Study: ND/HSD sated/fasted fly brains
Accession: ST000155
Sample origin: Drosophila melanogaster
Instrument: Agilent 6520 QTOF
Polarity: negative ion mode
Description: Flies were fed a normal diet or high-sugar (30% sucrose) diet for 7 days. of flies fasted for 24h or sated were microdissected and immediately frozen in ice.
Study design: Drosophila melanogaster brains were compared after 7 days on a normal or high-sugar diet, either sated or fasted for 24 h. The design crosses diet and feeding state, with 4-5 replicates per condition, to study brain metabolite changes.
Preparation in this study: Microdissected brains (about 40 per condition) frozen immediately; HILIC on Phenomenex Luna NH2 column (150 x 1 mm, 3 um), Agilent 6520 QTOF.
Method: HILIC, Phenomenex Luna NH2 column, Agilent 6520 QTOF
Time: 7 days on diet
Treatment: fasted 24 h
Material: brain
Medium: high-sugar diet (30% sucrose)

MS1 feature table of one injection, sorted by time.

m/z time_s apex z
372.862 1318 1.3e3 -
252.924 1318 1.2e3 -
186.976 1318 1.2e3 -
413.822 1318 1.1e3 -
354.854 1318 1.0e3 -
212.909 1318 1.0e3 -
196.906 1318 1.0e3 -
176.981 1318 7.5e2 -
655.793 1318 6.8e2 -
550.770 1318 6.5e2 -
477.837 1319 9.0e2 1
595.794 1319 6.9e2 -
141.017 1319 6.6e2 -
285.044 1319 6.4e2 -
458.826 1320 1.1e3 -
306.075 1320 8.9e2 -
155.061 1320 8.7e2 -
134.973 1320 7.9e2 -
682.788 1320 7.4e2 -
353.860 1320 6.9e2 -
235.919 1320 6.5e2 -
577.818 1321 1.3e3 -
150.937 1321 1.0e3 -
553.817 1321 8.6e2 -
208.069 1321 7.1e2 -
490.804 1322 1.1e3 -
499.842 1322 8.1e2 -
168.965 1322 6.4e2 -
167.024 1322 6.3e2 -
477.842 1323 7.4e2 -
760.768 1323 6.4e2 -
681.792 1323 6.3e2 -
554.817 1326 6.8e2 -
137.936 1327 1.0e3 -
287.912 1327 9.3e2 -
176.931 1328 1.2e3 -
324.934 1328 9.6e2 -
149.967 1329 1.9e3 -
149.968 1330 1.9e3 -
497.896 1330 8.9e2 -
402.907 1330 8.8e2 -
419.917 1330 8.7e2 -
325.932 1330 6.9e2 -
399.867 1330 6.8e2 -
427.904 1330 6.5e2 -
557.865 1332 7.6e2 -
260.918 1335 1.1e3 -
318.890 1336 1.2e3 -
477.837 1336 1.0e3 -
259.923 1337 1.1e3 -
255.233 1338 1.0e3 -
366.889 1339 6.4e2 -
612.787 1342 1.0e3 -
254.956 1342 7.0e2 -
380.904 1343 1.2e3 -
415.870 1343 1.1e3 -
1034.989 1343 8.5e2 -
416.974 1344 6.9e2 -
141.016 1344 6.8e2 -
640.781 1344 6.4e2 -
314.902 1347 1.0e3 -
379.986 1347 7.8e2 -
332.892 1347 6.3e2 -
413.874 1348 1.2e3 -
537.811 1348 7.2e2 -
176.976 1348 7.1e2 -
288.910 1349 2.0e3 -
176.930 1349 1.4e3 -
253.022 1349 1.0e3 -
152.932 1349 8.1e2 -
379.911 1349 8.0e2 -
276.877 1349 7.6e2 -
329.031 1349 7.0e2 -
175.953 1349 6.9e2 -
252.925 1350 1.5e3 -
150.940 1350 1.4e3 -
287.915 1350 1.0e3 -
339.899 1350 9.4e2 -
236.915 1350 7.2e2 -
613.785 1350 7.1e2 -
296.880 1350 7.0e2 -
150.937 1351 1.6e3 -
176.932 1351 1.5e3 -
212.912 1351 1.2e3 -
165.136 1351 9.9e2 -
560.807 1351 8.8e2 -
208.069 1351 7.8e2 -
276.929 1351 7.7e2 -
216.918 1351 6.6e2 -
186.975 1352 1.6e3 -
520.845 1352 1.4e3 -
477.838 1352 1.4e3 -
354.855 1352 1.2e3 -
374.855 1352 1.2e3 -
176.980 1352 9.2e2 -
275.879 1352 7.4e2 -
364.889 1353 1.0e3 -
372.863 1354 1.8e3 -
134.973 1354 1.0e3 -
254.954 1354 9.3e2 -
